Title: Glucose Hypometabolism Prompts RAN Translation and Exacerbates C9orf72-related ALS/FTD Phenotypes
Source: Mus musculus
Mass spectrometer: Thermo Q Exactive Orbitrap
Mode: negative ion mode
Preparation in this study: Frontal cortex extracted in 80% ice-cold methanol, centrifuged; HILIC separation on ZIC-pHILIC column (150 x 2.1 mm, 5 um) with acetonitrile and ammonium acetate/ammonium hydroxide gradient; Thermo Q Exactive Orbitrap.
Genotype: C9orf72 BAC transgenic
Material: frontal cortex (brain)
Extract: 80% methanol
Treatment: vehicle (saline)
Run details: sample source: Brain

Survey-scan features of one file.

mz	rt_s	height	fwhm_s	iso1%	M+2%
483.054	356	2.4e4	15	-	-
269.059	356	1.9e4	13	-	-
289.067	356	1.6e4	15	-	-
489.073	356	1.6e4	16	-	-
536.153	356	1.5e4	12	-	-
160.077	356	1.3e4	91	-	-
244.059	357	4.5e4	15	-	-
341.039	357	4.2e4	16	-	-
144.038	357	1.5e4	131	-	-
505.036	357	1.5e4	13	-	-
413.168	357	1.4e4	12	-	-
378.061	359	4.1e4	11	-	-
195.087	361	1.3e4	13	-	-
245.077	363	2.6e4	11	-	-
483.085	363	1.8e4	7	-	-
133.992	364	2.0e5	14	-	-
141.056	364	2.5e4	182	-	-
191.073	364	2.1e4	8	-	-
401.082	364	1.8e4	8	-	-
379.101	365	7.2e4	13	16	-
119.030	365	3.1e4	12	-	-
141.012	365	2.2e4	37	-	-
128.030	365	2.2e4	8	-	-
145.025	365	1.7e4	76	-	-
134.990	368	3.7e4	8	-	-
152.986	368	2.8e4	14	-	-
403.022	368	1.7e4	21	-	-
146.966	368	1.6e4	50	-	-
125.900	369	4.8e4	14	-	-
315.011	369	3.2e4	18	-	-
346.119	369	2.4e4	14	-	-
171.030	369	1.5e4	140	-	-
397.036	371	4.1e4	12	-	-
198.027	371	1.9e4	8	-	-
92.025	371	1.7e4	21	-	-
375.054	372	2.0e5	12	14	-
220.009	372	1.1e5	14	-	-
192.990	372	6.1e4	16	-	-
309.025	372	4.9e4	12	-	-
375.023	372	4.3e4	18	-	-
141.011	372	2.3e4	18	-	-
194.987	372	1.8e4	24	-	-
473.032	372	1.7e4	13	-	-
89.023	372	1.6e4	13	-	-
428.122	372	1.6e4	16	-	-
451.072	372	1.4e4	6	-	-
136.028	373	1.7e5	13	-	-
191.082	373	5.7e4	13	-	-
457.058	373	5.3e4	12	-	-
271.070	373	5.3e4	12	-	-
451.040	373	3.4e4	12	-	-
173.005	373	3.0e4	14	-	-
533.074	373	2.7e4	9	-	-
233.008	373	2.7e4	17	-	-
391.030	373	2.7e4	10	-	-
369.038	373	2.2e4	9	-	-
277.043	373	2.1e4	12	-	-
152.046	373	2.0e4	159	-	-
533.044	373	1.8e4	13	-	-
380.905	373	1.8e4	18	-	-
294.048	373	1.6e4	10	-	-
275.935	373	1.4e4	22	-	-
203.056	373	1.3e4	63	-	-
171.008	374	9.7e4	13	-	-
321.019	374	8.8e4	21	-	-
293.020	374	4.8e4	14	-	-
336.898	374	2.1e4	51	-	-
198.954	374	2.0e4	29	-	-
274.993	374	1.9e4	14	-	-
199.072	374	1.4e4	43	-	-
192.034	376	9.0e4	10	-	-
135.035	376	7.2e4	13	-	-
157.013	376	4.6e4	20	-	-
276.931	376	3.7e4	46	-	-
135.073	376	3.2e4	13	-	-
258.921	376	2.9e4	48	-	-
359.046	376	2.5e4	14	-	-
239.016	376	2.0e4	18	-	-
123.045	376	1.4e4	148	-	-
119.030	377	3.3e4	21	-	-
212.002	377	2.6e4	16	-	-
128.030	377	2.2e4	49	-	-
336.993	377	1.9e4	21	-	-
397.004	377	1.7e4	18	-	-
463.043	377	1.4e4	14	-	-
105.019	378	8.8e4	33	-	-
98.967	378	6.3e4	17	-	-
180.066	380	1.5e4	76	-	-
280.957	381	1.3e4	47	-	-
141.011	382	2.5e4	16	-	-
286.974	382	1.6e4	32	-	-
148.906	384	5.8e4	19	-	-
174.829	384	1.5e4	7	-	-
146.908	385	1.4e5	17	-	-
463.012	385	1.7e4	33	-	-
365.031	385	1.6e4	33	-	-
133.052	386	2.4e4	66	-	-
345.015	386	1.5e4	33	-	-
381.009	388	4.0e4	34	-	-
305.023	388	3.9e4	35	-	-
204.970	388	3.1e4	39	-	-
263.012	388	2.9e4	33	-	-
422.927	388	2.0e4	33	-	-
338.998	388	1.3e4	30	-	-
340.924	389	3.9e4	38	23	-
220.028	389	3.2e4	12	-	-
253.093	391	1.2e5	13	13	-
141.011	391	3.0e4	17	-	-
187.109	391	2.5e4	15	-	-
387.026	391	1.6e4	29	-	-
328.984	392	1.7e4	33	-	-
193.072	392	1.6e4	19	-	-
249.049	392	1.5e4	9	-	-
246.074	393	1.7e5	13	12	-
192.034	393	7.4e4	13	-	-
119.030	393	3.3e4	24	-	-
351.132	393	2.2e4	9	-	-
162.023	393	2.1e4	15	-	-
135.066	393	1.9e4	14	-	-
222.030	393	1.7e4	12	-	-
260.059	393	1.7e4	13	-	-
179.014	393	1.3e4	151	-	-
246.981	395	4.8e4	34	-	-
158.046	395	4.7e4	21	-	-
147.045	395	4.7e4	14	-	-
119.069	395	2.3e4	30	-	-
338.037	395	2.1e4	13	-	-
204.064	395	1.4e4	12	-	-
96.987	396	2.5e4	208	-	-
164.064	396	2.2e4	13	-	-
262.955	396	2.0e4	34	-	-
235.072	397	1.3e4	12	-	-
125.900	398	3.5e4	25	-	-
223.020	400	1.0e5	38	-	-
258.055	400	3.2e4	12	-	-
344.132	401	2.6e4	13	-	-
202.108	402	4.9e4	12	-	-
125.900	402	3.5e4	10	-	-
141.061	402	1.7e4	161	-	-
222.077	402	1.7e4	13	-	-
128.074	402	1.3e4	37	-	-
158.118	404	9.6e4	12	9	-
262.129	404	3.4e4	12	-	-
141.011	404	2.9e4	44	-	-
128.031	404	2.2e4	39	-	-
218.140	404	1.5e4	9	-	-
162.056	404	1.4e4	157	-	-
128.031	405	1.8e4	10	-	-
186.077	405	1.4e4	85	-	-
212.090	406	1.4e5	12	9	-
226.075	406	1.9e4	10	-	-
283.164	406	1.7e4	6	-	-
119.031	407	3.0e4	27	-	-
130.091	409	3.4e4	13	-	-
178.014	409	1.5e4	134	-	-
189.034	413	6.6e4	11	-	-
325.107	414	2.2e4	23	-	-
453.062	414	1.7e4	22	-	-
187.072	414	1.3e4	7	-	-
132.012	415	1.4e5	13	-	-
170.833	415	8.6e4	24	-	-
125.900	415	3.5e4	11	-	-
371.058	415	2.3e4	22	-	-
215.103	415	2.0e4	13	-	-
174.829	415	1.9e4	43	-	-
467.035	415	1.6e4	19	-	-
236.953	415	1.4e4	17	-	-
176.093	416	1.1e5	11	-	-
168.836	416	5.2e4	24	-	-
151.007	416	2.3e4	18	-	-
208.029	416	1.9e4	16	-	-
196.903	416	1.7e4	49	-	-
431.079	418	1.2e5	23	20	-
180.033	418	6.0e4	11	-	-
449.024	418	3.0e4	18	-	-
325.032	418	2.6e4	18	-	-
447.054	418	2.5e4	22	-	-
125.047	418	2.1e4	153	-	-
293.997	418	1.9e4	12	-	-
209.934	418	1.7e4	34	-	-
116.928	419	1.2e5	35	-	-
825.216	419	7.4e4	10	29	-
639.140	419	7.4e4	15	26	-
847.198	419	6.6e4	10	39	-
425.063	419	6.3e4	18	-	-
365.050	419	5.1e4	19	-	-
294.993	419	5.0e4	15	-	-
172.830	419	4.3e4	31	-	-
507.065	419	2.7e4	23	-	-
721.142	419	2.4e4	14	-	-
384.152	419	2.2e4	6	-	-
409.085	419	1.9e4	18	-	-
715.125	419	1.9e4	14	-	-
119.070	419	1.7e4	14	-	-
318.028	419	1.6e4	10	-	-
293.070	419	1.5e4	18	-	-
322.077	420	1.6e5	10	10	-
268.070	420	1.4e5	12	-	-
130.051	420	1.3e5	28	-	-
181.050	420	5.6e4	14	-	-
803.234	420	5.3e4	10	33	-
175.061	420	4.0e4	23	-	-
494.170	420	3.4e4	9	-	-
379.056	420	3.3e4	10	-	-
543.140	420	3.2e4	12	-	-
478.161	420	3.1e4	15	-	-
579.118	420	2.9e4	14	-	-
633.122	420	2.6e4	12	-	-
355.965	420	2.2e4	9	-	-
366.998	420	2.2e4	13	-	-
655.113	420	2.0e4	16	-	-
399.058	420	2.0e4	9	-	-
445.199	420	2.0e4	5	-	-
352.051	420	1.7e4	18	-	-
211.097	420	1.7e4	103	-	-
571.131	420	1.7e4	7	-	-
201.077	420	1.6e4	19	-	-
286.912	420	1.6e4	24	-	-
425.112	420	1.6e4	12	-	-
262.093	420	1.5e4	101	-	-
227.092	420	1.5e4	45	-	-
254.080	421	1.8e5	10	11	31
309.112	421	1.6e5	10	18	-
122.025	421	1.5e5	10	-	-
392.069	421	1.3e5	11	18	-
573.109	421	3.1e4	10	-	-
508.165	421	2.6e4	13	-	-
353.967	421	2.3e4	10	-	-
351.970	421	2.2e4	9	-	-
160.077	421	1.7e4	18	-	-
244.100	421	1.7e4	8	-	-
219.101	421	1.7e4	7	-	-
157.025	421	1.4e4	88	-	-
110.976	423	1.9e5	11	-	-
400.054	423	6.5e4	11	-	-
321.080	423	4.2e4	11	-	-
133.050	423	3.7e4	11	-	-
409.146	423	3.7e4	10	-	-
146.082	423	3.6e4	11	-	-
267.186	423	2.8e4	13	-	-
330.086	423	2.0e4	6	-	-
137.061	423	1.9e4	14	-	-
244.965	423	1.8e4	162	-	-
176.035	423	1.6e4	125	-	-
289.055	423	1.6e4	14	-	-
160.907	423	1.5e4	152	-	-
177.092	423	1.3e4	29	-	-
300.106	424	4.0e4	14	-	-
303.002	424	1.9e4	13	-	-
128.030	424	1.9e4	12	-	-
467.086	424	1.6e4	14	-	-
195.906	425	5.6e4	41	-	-
170.082	425	2.4e4	73	-	-
167.002	425	2.0e4	12	-	-
117.929	425	1.8e4	29	-	-
391.021	425	1.8e4	101	-	-
441.090	425	1.7e4	19	-	-
291.027	425	1.5e4	151	-	-
171.041	425	1.5e4	131	-	-
157.994	425	1.3e4	28	-	-
513.082	426	2.3e4	23	-	-
137.967	426	1.4e4	51	-	-
135.056	426	1.4e4	260	-	-
122.025	428	1.5e5	12	-	-
272.883	428	5.5e4	65	-	-
191.078	429	2.8e4	13	-	-
188.056	429	2.3e4	34	-	-
132.091	429	1.3e4	7	-	-
130.091	430	1.5e4	12	-	-
125.900	432	4.1e4	29	-	-
212.090	432	3.0e4	13	-	-
201.088	432	1.6e4	11	-	-
226.012	434	1.4e5	56	-	-
234.033	434	7.8e4	89	-	-
253.031	434	6.5e4	54	-	-
209.066	434	4.9e4	22	-	-
128.040	434	3.6e4	149	-	-
128.031	434	2.0e4	13	-	-
228.009	436	4.8e4	52	-	-
352.088	436	3.5e4	11	-	-
128.030	436	2.6e4	41	-	-
147.066	436	2.3e4	16	-	-
127.997	436	1.8e4	62	-	-
173.118	436	1.5e4	56	-	-
422.927	436	1.5e4	40	-	-
203.104	436	1.5e4	12	-	-
106.981	436	1.3e4	11	-	-
149.045	437	9.7e4	22	-	-
242.064	437	6.3e4	11	-	-
181.072	437	2.9e4	16	-	-
334.078	437	2.7e4	12	-	-
192.911	437	2.1e4	41	-	-
272.944	437	1.7e4	40	-	-
174.012	438	7.0e4	44	-	-
229.997	438	3.7e4	59	-	-
149.944	438	2.7e4	89	-	-
128.040	438	2.5e4	23	-	-
304.067	438	1.9e4	8	-	-
196.061	438	1.5e4	58	-	-
728.152	438	1.5e4	13	-	-
128.074	438	1.5e4	42	-	-
270.946	438	1.5e4	36	-	-
198.954	438	1.3e4	44	-	-
100.012	440	1.8e4	45	-	-
118.014	440	1.8e4	33	-	-
235.034	441	1.5e4	88	-	-
255.019	442	8.3e4	45	-	-
365.036	442	5.5e4	32	-	-
148.007	442	4.1e4	15	-	-
204.970	442	2.8e4	46	-	-
216.087	442	1.7e4	23	-	-
121.050	442	1.5e4	9	-	-
227.015	442	1.3e4	28	-	-
347.025	444	8.1e4	32	18	-
143.021	444	4.4e4	177	-	-
340.034	444	4.2e4	12	-	-
364.052	444	3.7e4	23	-	-
169.062	444	3.4e4	32	-	-
112.015	444	2.7e4	166	-	-
421.002	444	1.3e4	16	-	-
190.072	445	2.2e4	12	-	-
251.041	445	2.2e4	37	-	-
255.012	445	2.1e4	37	-	-
112.012	445	2.1e4	53	-	-
358.045	446	1.4e5	11	-	-
140.072	446	2.0e4	119	-	-
339.983	448	4.9e4	11	-	-
250.057	448	2.8e4	36	-	-
133.052	448	1.9e4	49	-	-
155.008	448	1.5e4	19	-	-
256.971	448	1.4e4	8	-	-
302.099	449	8.2e4	13	-	-
274.981	449	6.9e4	13	-	-
383.047	449	5.5e4	40	-	-
220.082	449	4.5e4	32	-	-
381.030	449	2.8e4	42	-	-
256.020	449	2.7e4	41	-	-
276.978	449	2.6e4	12	-	-
280.104	449	2.5e4	16	-	-
192.958	449	1.7e4	164	-	-
227.129	449	1.3e4	13	-	-
82.954	450	5.4e4	13	-	-
147.946	450	5.1e4	157	-	-
283.078	450	2.4e4	27	-	-
84.951	450	2.1e4	11	-	-
88.988	450	1.4e4	41	-	-
256.919	450	1.4e4	12	-	-
163.061	451	4.9e4	15	-	-
285.086	451	3.5e4	13	-	-
206.013	451	2.0e4	9	-	-
373.077	453	7.2e4	11	18	-
355.016	453	1.8e4	9	-	-
165.041	453	1.4e4	41	-	-
122.025	454	1.5e5	15	-	-
340.070	454	9.9e4	12	-	-
322.060	454	5.5e4	12	-	-
119.038	454	4.4e4	65	-	-
355.067	454	3.6e4	12	-	-
119.030	454	3.5e4	39	-	-
244.031	454	2.2e4	11	-	-
119.040	455	3.0e4	88	-	-
188.036	455	2.1e4	17	-	-
172.025	455	1.8e4	78	-	-
339.086	455	1.5e4	9	-	-
153.067	455	1.4e4	20	-	-
312.050	455	1.3e4	8	-	-
230.047	457	1.8e5	13	9	-
189.004	457	1.2e5	49	8	-
322.009	457	7.9e4	11	-	-
196.028	457	6.3e4	11	-	-
222.098	457	5.5e4	16	-	-
319.076	457	2.9e4	8	-	-
132.868	457	2.8e4	24	-	-
128.040	457	2.7e4	16	-	-
344.111	457	2.1e4	9	-	-
369.133	457	1.7e4	12	-	-
292.031	457	1.5e4	35	-	-
127.998	457	1.4e4	49	-	-
155.008	457	1.4e4	13	-	-
185.155	457	1.3e4	28	-	-
137.987	458	5.9e4	80	-	-
313.931	458	3.0e4	23	-	-
134.865	458	1.9e4	19	-	-
119.031	459	3.0e4	16	-	-
102.028	459	2.5e4	162	-	-
141.012	461	2.5e4	23	-	-
236.953	461	1.7e4	19	-	-
157.994	461	1.6e4	17	-	-
350.109	461	1.4e4	9	-	-
219.007	461	1.3e4	36	-	-
174.992	462	1.6e5	252	-	-
125.900	462	5.2e4	36	-	-
181.009	462	5.1e4	50	-	-
127.897	462	2.5e4	32	-	-
328.964	463	2.2e4	25	-	-
288.909	463	2.0e4	24	-	-
170.997	465	1.4e5	73	-	-
256.059	465	3.4e4	32	-	-
352.088	465	3.0e4	11	-	-
139.007	465	2.6e4	76	-	-
